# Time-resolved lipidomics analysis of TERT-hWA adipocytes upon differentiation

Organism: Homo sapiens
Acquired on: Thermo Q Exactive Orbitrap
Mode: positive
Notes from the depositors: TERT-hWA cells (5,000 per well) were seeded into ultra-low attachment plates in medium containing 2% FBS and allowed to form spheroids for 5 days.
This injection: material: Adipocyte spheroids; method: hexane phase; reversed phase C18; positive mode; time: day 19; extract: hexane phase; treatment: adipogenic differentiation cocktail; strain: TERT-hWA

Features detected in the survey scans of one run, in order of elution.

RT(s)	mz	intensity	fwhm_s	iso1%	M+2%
1977	686.8270	2.5e4	19	-	-
1977	764.8342	2.3e4	22	-	-
1977	274.9427	2.1e4	27	-	-
1977	576.8462	2.1e4	22	-	-
1977	494.8317	2.0e4	25	-	-
1977	588.8208	2.0e4	22	-	-
1977	584.8032	1.9e4	16	-	-
1977	644.8338	1.7e4	19	-	-
1977	822.8002	1.7e4	11	-	-
1977	342.9299	1.6e4	22	-	-
1977	652.7899	1.6e4	16	-	-
1977	562.8197	1.5e4	16	-	-
1980	560.8731	5.9e4	22	-	-
1980	482.8655	4.2e4	22	21	-
1980	550.8526	4.0e4	22	-	-
1980	628.8602	3.9e4	22	-	-
1980	618.8399	3.4e4	19	-	-
1980	578.8047	3.1e4	22	-	-
1980	380.8396	2.5e4	30	-	-
1980	448.8275	2.2e4	27	-	-
1980	303.8979	2.2e4	25	-	-
1980	646.7935	2.0e4	16	-	-
1980	754.8139	1.9e4	16	-	-
1980	312.8521	1.9e4	52	-	-
1980	770.7935	1.8e4	16	-	-
1980	341.9339	1.8e4	22	-	-
1980	630.8073	1.7e4	16	-	-
1980	273.9461	1.7e4	27	-	-
1980	714.7800	1.6e4	14	-	-
1980	386.9258	1.3e4	25	-	-
1980	371.8858	1.3e4	19	-	-
1980	330.9039	1.2e4	25	-	-
1980	285.8913	9.2e3	58	-	-
1980	522.9017	9.1e3	11	-	-
1983	492.8857	7.6e4	27	-	-
1983	510.8165	4.0e4	22	-	-
1983	702.8057	2.4e4	19	-	-
1983	426.8434	2.4e4	25	-	-
1983	277.1765	2.3e4	30	-	-
1983	398.8917	1.3e4	27	-	-
